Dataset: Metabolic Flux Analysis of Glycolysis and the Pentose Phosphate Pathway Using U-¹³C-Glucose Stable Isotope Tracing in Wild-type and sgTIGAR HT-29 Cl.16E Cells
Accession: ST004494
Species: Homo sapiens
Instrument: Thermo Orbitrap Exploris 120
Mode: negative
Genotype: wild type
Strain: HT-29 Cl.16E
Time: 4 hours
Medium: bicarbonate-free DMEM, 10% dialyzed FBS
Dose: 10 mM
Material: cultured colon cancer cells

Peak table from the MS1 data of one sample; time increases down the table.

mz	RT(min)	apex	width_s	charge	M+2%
238.977	5.79	2.9e5	2	-	-
296.820	5.79	2.5e5	2	1	-
570.797	5.79	2.3e5	4	-	-
277.028	5.80	9.2e5	2	-	-
410.018	5.80	2.5e5	2	-	-
333.955	5.80	2.5e5	2	-	-
334.958	5.80	2.0e5	2	-	-
119.017	5.80	1.1e6	2	-	-
275.022	5.80	1.0e6	2	1	-
402.995	5.80	8.9e5	2	1	-
408.012	5.80	7.7e5	2	1	-
278.032	5.80	6.6e5	2	-	-
331.948	5.80	4.5e5	2	1	-
279.035	5.80	4.4e5	2	-	-
274.025	5.80	3.3e5	2	-	-
280.039	5.80	2.8e5	2	-	-
88.040	5.80	2.6e5	12	-	-
238.910	5.80	1.8e5	3	-	-
276.032	5.80	1.8e5	2	-	-
73.021	5.81	9.3e5	5	-	-
691.027	5.81	9.3e5	2	1	6
89.024	5.81	9.0e5	5	-	-
696.044	5.81	8.5e5	1	1	26
92.034	5.81	2.8e5	7	-	-
718.025	5.81	2.5e5	1	1	38
550.998	5.81	2.2e5	2	-	-
600.073	5.81	2.1e5	2	1	-
90.028	5.81	2.0e5	6	-	-
643.958	5.81	1.9e5	1	-	-
565.048	5.81	1.5e6	2	1	6
593.050	5.81	6.1e5	2	1	-
598.067	5.81	5.9e5	2	1	-
545.981	5.81	3.9e5	2	-	-
713.009	5.81	2.8e5	1	-	-
568.058	5.81	2.8e5	2	-	-
91.031	5.81	2.4e5	6	-	-
116.072	5.81	2.2e5	50	-	-
569.062	5.81	1.9e5	2	-	-
809.103	5.82	3.1e5	1	-	-
804.086	5.82	2.8e5	1	-	-
427.964	5.82	2.5e5	2	-	-
453.021	5.82	2.4e5	2	-	-
192.018	5.82	9.9e5	1	-	-
241.012	5.82	5.8e5	2	-	-
448.004	5.82	4.7e5	2	1	-
659.040	5.82	4.2e5	1	-	-
513.030	5.82	3.0e5	2	-	-
639.000	5.82	2.5e5	2	-	-
664.057	5.82	2.0e5	1	-	-
119.017	5.83	1.2e6	3	-	-
72.993	5.83	6.5e5	5	-	-
72.017	5.83	6.0e5	5	-	-
430.036	5.83	5.1e5	2	-	-
637.058	5.83	5.1e5	2	1	-
508.012	5.83	4.7e5	2	-	-
429.032	5.83	4.6e5	2	-	-
848.093	5.83	3.2e5	1	-	-
642.075	5.83	3.1e5	2	-	-
850.036	5.83	1.9e5	1	-	-
75.000	5.83	1.9e5	7	-	-
120.981	5.83	1.7e6	1	-	-
963.095	5.83	4.0e5	3	-	-
379.542	5.83	2.3e5	3	2	-
760.091	5.83	2.2e5	2	1	-
941.113	5.84	5.0e5	2	1	-
150.971	5.84	3.8e5	2	-	-
197.040	5.84	3.8e5	2	-	-
113.015	5.84	3.8e5	1	-	-
102.970	5.84	2.3e5	2	-	-
501.031	5.84	1.5e6	2	1	-
116.007	5.84	1.3e6	5	-	-
654.082	5.84	1.2e6	3	1	5
519.041	5.84	1.1e6	2	1	-
730.077	5.84	7.8e5	2	1	-
403.054	5.84	4.4e5	2	-	-
377.034	5.84	4.3e5	2	2	-
200.947	5.84	4.1e5	2	-	-
523.012	5.84	3.9e5	3	-	-
271.984	5.84	3.6e5	2	-	-
712.067	5.84	2.4e5	2	-	-
387.972	5.84	2.2e5	3	-	-
274.009	5.84	2.1e5	3	-	-
892.124	5.84	1.9e5	1	-	-
70.234	5.84	1.9e5	2	-	-
825.125	5.84	1.8e5	2	-	-
232.010	5.84	1.4e6	3	-	-
158.925	5.84	1.4e6	2	-	-
865.118	5.84	1.2e6	2	1	7
443.046	5.84	9.6e5	3	1	-
311.977	5.84	7.7e5	3	-	-
196.036	5.84	5.6e5	2	-	-
134.047	5.84	3.6e5	5	-	-
755.074	5.84	3.2e5	3	1	-
614.090	5.84	3.0e5	2	-	-
959.644	5.84	2.6e5	1	-	-
476.078	5.84	2.5e5	2	-	-
259.022	5.84	2.4e5	3	-	-
1008.632	5.84	2.3e5	1	2	-
111.009	5.85	1.4e6	2	-	-
887.101	5.85	3.3e5	2	-	-
308.005	5.85	6.5e5	4	-	-
676.064	5.85	3.2e5	2	-	-
752.060	5.86	6.2e5	3	1	-
774.042	5.86	3.0e5	2	-	-
409.954	5.86	2.7e5	2	-	-
985.077	5.86	2.1e5	2	-	-
93.009	5.86	1.9e5	25	-	-
112.052	5.86	1.4e6	5	-	-
112.012	5.86	5.9e5	3	-	-
113.016	5.86	5.7e5	3	-	-
541.023	5.86	5.5e5	2	1	-
87.009	5.86	3.8e5	7	-	-
563.005	5.86	3.4e5	1	-	-
872.018	5.86	2.5e5	1	-	-
300.866	5.86	2.2e5	2	-	-
497.102	5.86	2.1e5	2	-	-
244.997	5.86	1.8e5	2	-	-
111.009	5.87	1.6e6	2	-	-
196.036	5.87	6.0e5	3	-	-
194.946	5.87	5.8e5	2	-	-
329.987	5.87	5.1e5	5	-	-
351.969	5.87	4.4e5	2	-	-
197.040	5.87	3.6e5	3	-	-
660.983	5.87	2.8e5	2	-	-
296.895	5.87	2.5e5	2	-	-
88.040	5.87	2.4e5	1	-	-
116.026	5.87	2.2e5	4	-	-
195.033	5.87	7.7e5	3	-	-
318.877	5.87	4.4e5	4	-	-
427.964	5.87	2.0e5	2	-	-
449.946	5.87	1.7e5	2	-	-
547.923	5.88	2.1e5	2	-	-
471.928	5.88	1.8e5	2	-	-
134.895	5.88	3.1e5	2	-	-
219.062	5.88	2.4e5	2	1	15
141.017	5.88	1.4e6	1	-	-
336.887	5.88	2.5e5	4	-	-
89.024	5.89	6.0e5	3	-	-
216.928	5.89	2.8e5	6	-	-
469.098	5.89	2.2e5	2	1	25
467.091	5.89	3.2e5	2	1	11
238.910	5.89	1.8e5	7	-	-
119.017	5.90	6.5e5	4	-	-
194.906	5.90	4.6e5	2	-	-
260.892	5.90	2.6e5	6	-	-
456.846	5.90	2.4e5	5	-	-
89.024	5.90	5.5e5	5	-	-
128.035	5.90	2.4e5	2	-	-
342.895	5.90	2.0e5	6	-	-
203.023	5.91	2.3e5	10	-	-
134.895	5.92	3.8e5	2	-	-
165.019	5.92	3.6e5	3	1	-
112.012	5.92	3.5e5	2	-	-
173.009	5.92	3.3e5	6	-	-
121.030	5.92	2.8e5	3	-	-
177.023	5.92	2.5e5	1	-	-
92.034	5.92	1.8e5	2	-	-
132.029	5.92	5.0e5	1	-	-
133.033	5.92	4.1e5	1	-	-
146.966	5.93	3.5e5	2	-	-
265.043	5.93	1.4e6	3	-	-
73.021	5.93	9.2e5	2	-	-
178.026	5.93	3.6e5	1	-	-
193.026	5.93	3.4e5	2	-	-
134.036	5.93	2.4e5	1	-	-
89.043	5.93	4.9e5	1	-	-
74.024	5.93	4.4e5	3	-	-
116.929	5.93	4.3e5	4	-	-
176.019	5.93	3.2e5	1	-	-
129.019	5.94	1.7e6	2	-	-
201.026	5.94	1.6e6	13	-	-
111.009	5.94	5.9e5	4	-	-
296.057	5.94	4.2e5	2	-	-
115.022	5.94	2.9e5	3	-	-
365.520	5.94	2.0e5	2	-	-
732.048	5.94	1.8e5	2	-	-
179.029	5.94	1.7e5	2	-	-
85.029	5.94	1.7e6	2	-	-
132.029	5.94	1.4e6	2	-	-
88.040	5.94	1.3e6	2	-	-
87.036	5.94	1.1e6	3	-	-
133.033	5.94	1.0e6	2	-	-
112.012	5.94	8.9e5	2	-	-
173.009	5.94	8.2e5	2	1	-
73.021	5.94	7.8e5	2	-	-
131.026	5.94	7.4e5	3	-	-
282.958	5.94	4.8e5	6	1	-
114.019	5.94	4.2e5	3	-	-
134.036	5.94	3.0e5	2	-	-
177.023	5.95	7.3e5	2	-	-
175.016	5.95	1.5e6	3	-	-
134.018	5.95	9.2e5	1	-	-
141.017	5.96	1.7e6	4	1	-
194.906	5.96	7.4e5	4	-	-
146.966	5.96	5.5e5	2	-	-
364.961	5.96	2.5e5	5	-	-
128.035	5.96	2.2e5	4	-	-
327.070	5.97	2.5e5	3	-	-
134.047	5.97	4.5e5	12	-	-
201.026	5.98	1.5e6	1	-	-
191.020	5.98	1.3e6	1	-	-
119.017	5.98	5.1e5	2	-	-
112.052	5.98	9.6e5	3	-	-
92.034	5.98	2.3e5	4	-	-
567.087	5.98	3.1e5	2	-	-
178.973	5.98	2.6e5	9	-	-
545.105	5.98	2.6e5	9	-	-
583.061	5.98	2.2e5	1	-	-
551.113	5.98	1.9e5	1	-	-
750.153	5.99	2.4e5	2	1	-
668.151	5.99	2.2e5	8	-	-
306.077	5.99	1.8e5	11	-	-
766.127	5.99	1.8e5	2	-	-
122.985	5.99	7.5e5	1	-	-
387.117	5.99	4.8e5	3	-	-
92.034	5.99	2.5e5	9	-	-
241.060	5.99	1.9e5	2	-	-
145.062	6.00	7.9e5	1	-	-
89.024	6.00	7.9e5	2	-	-
168.989	6.00	3.8e5	29	-	-
75.000	6.00	2.3e5	6	-	-
851.216	6.00	2.3e5	7	1	-
171.041	6.00	2.3e5	1	-	-
192.062	6.00	7.6e5	1	1	-
280.036	6.01	6.9e5	6	-	-
196.036	6.01	5.1e5	2	-	-
197.040	6.01	2.6e5	3	-	-
895.263	6.01	2.5e5	7	-	-
201.026	6.01	1.6e6	2	-	-
630.194	6.01	1.3e6	7	-	-
646.168	6.01	7.9e5	5	1	-
974.344	6.01	6.2e5	4	1	14
829.234	6.01	6.1e5	5	1	8
193.065	6.01	4.1e5	2	-	-
731.257	6.01	3.8e5	3	1	-
548.191	6.01	3.5e5	4	-	-
425.146	6.01	3.4e5	4	-	-
201.071	6.01	3.3e5	7	1	-
1012.299	6.01	2.7e5	4	-	-
73.041	6.01	2.5e5	2	-	-
914.323	6.01	2.3e5	4	1	-
153.031	6.01	2.0e5	2	-	-
74.025	6.02	1.9e6	2	-	-
145.062	6.02	1.3e6	1	1	13
116.007	6.02	1.2e6	4	1	-
119.017	6.02	9.4e5	6	-	-
122.985	6.02	8.7e5	4	-	-
72.993	6.02	6.6e5	8	-	-
185.057	6.02	5.2e5	1	-	-
88.040	6.02	5.2e5	5	-	-
169.046	6.02	1.4e6	4	1	31
408.012	6.02	1.3e6	3	1	-
813.260	6.02	9.5e5	6	-	-
202.079	6.02	9.2e5	6	1	-
89.024	6.02	8.5e5	2	-	-
73.021	6.02	7.5e5	4	-	-
996.326	6.02	4.1e5	5	1	-
159.078	6.02	1.8e5	2	-	-
402.995	6.02	1.4e6	3	1	4
112.052	6.02	9.7e5	3	-	-
410.018	6.02	4.1e5	3	-	-
690.217	6.02	3.0e5	6	-	-
207.081	6.02	2.5e5	2	-	-
411.022	6.02	2.1e5	2	-	-
111.009	6.03	1.2e6	7	-	-
203.087	6.03	5.7e5	6	-	-
128.035	6.03	5.1e5	4	-	-
115.022	6.03	2.6e5	4	-	-
130.087	6.03	3.4e5	81	-	-
141.017	6.04	1.7e6	3	-	-
134.037	6.04	7.5e5	1	-	-
728.171	6.04	2.9e5	8	-	-
631.197	6.04	2.8e5	7	1	-
814.264	6.04	2.5e5	6	-	-
201.026	6.05	1.6e6	2	-	-
135.041	6.05	5.8e5	1	-	-
91.031	6.05	2.2e5	7	-	-
175.036	6.05	4.7e5	2	1	-
246.073	6.05	2.6e5	2	-	-
136.044	6.05	2.3e5	2	-	-
133.018	6.05	1.9e5	7	-	-
71.014	6.06	1.5e6	2	-	-
135.040	6.06	6.0e5	2	-	-
327.070	6.06	2.4e5	3	-	-
177.043	6.06	2.0e5	2	-	-
112.052	6.07	8.4e5	5	-	-
712.197	6.07	5.3e5	8	1	-
141.017	6.08	1.7e6	6	-	-
193.026	6.08	1.2e6	3	-	-
203.023	6.08	2.9e5	10	-	-
204.988	6.08	2.3e5	8	-	-
154.062	6.08	4.3e5	9	1	-
259.022	6.09	1.2e6	4	1	-
88.040	6.09	2.8e5	2	-	-
551.113	6.09	2.6e5	6	1	-
529.131	6.10	5.8e5	10	1	-
89.024	6.10	6.2e5	2	-	-
89.024	6.12	5.0e5	2	-	-
119.017	6.12	4.9e5	1	-	-
88.040	6.12	2.6e5	2	-	-
319.044	6.12	2.2e5	2	-	-
203.015	6.13	2.0e5	2	-	-
264.039	6.13	1.7e5	3	-	-
119.017	6.14	3.9e5	2	-	-
194.906	6.14	3.5e5	3	-	-
349.054	6.14	1.8e5	2	-	-
358.084	6.14	1.8e5	2	-	-
289.115	6.15	2.7e5	2	1	-
175.016	6.15	2.5e5	1	1	-
196.036	6.15	1.3e6	1	-	-
112.012	6.15	1.2e6	1	-	-
134.018	6.15	9.4e5	2	-	-
197.040	6.15	7.2e5	1	-	-
236.988	6.15	5.5e5	3	1	-
114.019	6.15	5.2e5	1	-	-
173.009	6.15	5.0e5	1	-	-
87.009	6.15	4.6e5	2	-	-
516.107	6.15	3.4e5	2	1	29
116.026	6.15	3.2e5	1	-	-
129.019	6.15	2.4e5	1	-	-
238.995	6.15	2.2e5	3	-	-
439.096	6.15	1.9e5	2	1	26
216.909	6.16	8.0e5	1	-	-
485.075	6.16	1.7e5	4	-	-
363.010	6.16	2.5e5	1	-	-
79.957	6.16	2.1e5	1	-	-
681.008	6.16	1.8e5	2	-	-
179.883	6.17	1.3e6	1	-	-
377.994	6.17	5.8e5	2	-	-
97.959	6.17	5.1e5	2	-	-
617.892	6.17	3.8e5	2	-	-
260.840	6.17	2.6e5	1	-	-
295.894	6.17	2.6e5	2	-	-
497.943	6.17	2.3e5	2	-	-
195.927	6.17	2.2e5	1	-	-
218.905	6.17	2.1e5	2	-	-
118.942	6.17	2.0e5	3	-	-
639.873	6.17	1.9e5	2	-	-
421.957	6.17	1.8e5	3	-	-
261.835	6.17	1.7e5	1	-	-
136.892	6.17	1.7e5	5	-	-
112.052	6.17	8.0e5	2	-	-
196.885	6.17	7.7e5	1	-	-
134.895	6.17	5.3e5	2	-	-
176.917	6.17	4.0e5	1	-	-
456.808	6.17	3.5e5	2	-	-
336.859	6.17	3.5e5	2	-	-
519.924	6.17	2.4e5	2	-	-
79.957	6.17	2.3e5	1	-	-
737.842	6.17	2.3e5	1	-	-
174.937	6.18	1.1e6	2	-	-
200.945	6.18	3.2e5	3	-	-
599.112	6.18	6.1e5	2	1	18
249.038	6.18	4.3e5	2	-	-
593.092	6.18	4.0e5	2	-	-
243.018	6.18	2.8e5	1	-	-
260.873	6.18	2.5e5	3	-	-
252.915	6.18	2.1e5	2	-	-
112.012	6.19	1.1e6	1	-	-
594.095	6.19	9.3e5	2	1	8
294.993	6.19	9.1e5	2	-	-
117.010	6.19	8.1e5	2	-	-
297.000	6.19	5.7e5	1	1	29
588.075	6.19	4.5e5	2	1	7
118.014	6.19	3.4e5	2	-	-
293.997	6.19	2.1e5	2	-	-
196.037	6.19	1.2e6	1	-	-
113.016	6.19	1.0e6	1	-	-
197.040	6.19	6.6e5	1	-	-
146.046	6.19	6.1e5	1	-	-
236.988	6.19	6.0e5	1	1	-
114.019	6.19	5.5e5	1	-	-
115.022	6.19	4.8e5	1	-	-
116.026	6.19	3.7e5	1	-	-
175.016	6.19	2.8e5	1	-	-
238.995	6.19	2.4e5	1	-	-
239.998	6.19	2.0e5	1	-	-
85.029	6.19	1.9e5	1	-	-
141.017	6.20	1.5e6	2	-	-
118.014	6.20	7.4e5	3	-	-
137.028	6.20	7.2e5	3	-	-
134.018	6.20	7.8e5	2	-	-
141.017	6.21	1.5e6	4	-	-
96.970	6.21	9.5e5	7	-	-
146.966	6.21	4.6e5	2	-	-
194.906	6.23	1.0e6	2	-	-
196.036	6.23	6.5e5	1	-	-
241.060	6.23	5.3e5	3	-	-
112.012	6.23	6.6e5	1	-	-
294.993	6.23	2.2e5	1	-	-
197.040	6.24	4.6e5	3	-	-
175.016	6.24	2.1e5	3	-	-
647.916	6.24	2.0e5	2	-	-
196.036	6.24	7.8e5	2	-	-
259.022	6.24	7.7e5	2	-	-
550.942	6.24	2.1e5	7	-	-
808.952	6.25	1.9e5	6	-	-
216.018	6.25	1.8e5	3	-	-
609.961	6.25	1.2e6	7	1	-
187.996	6.25	7.8e5	2	-	-
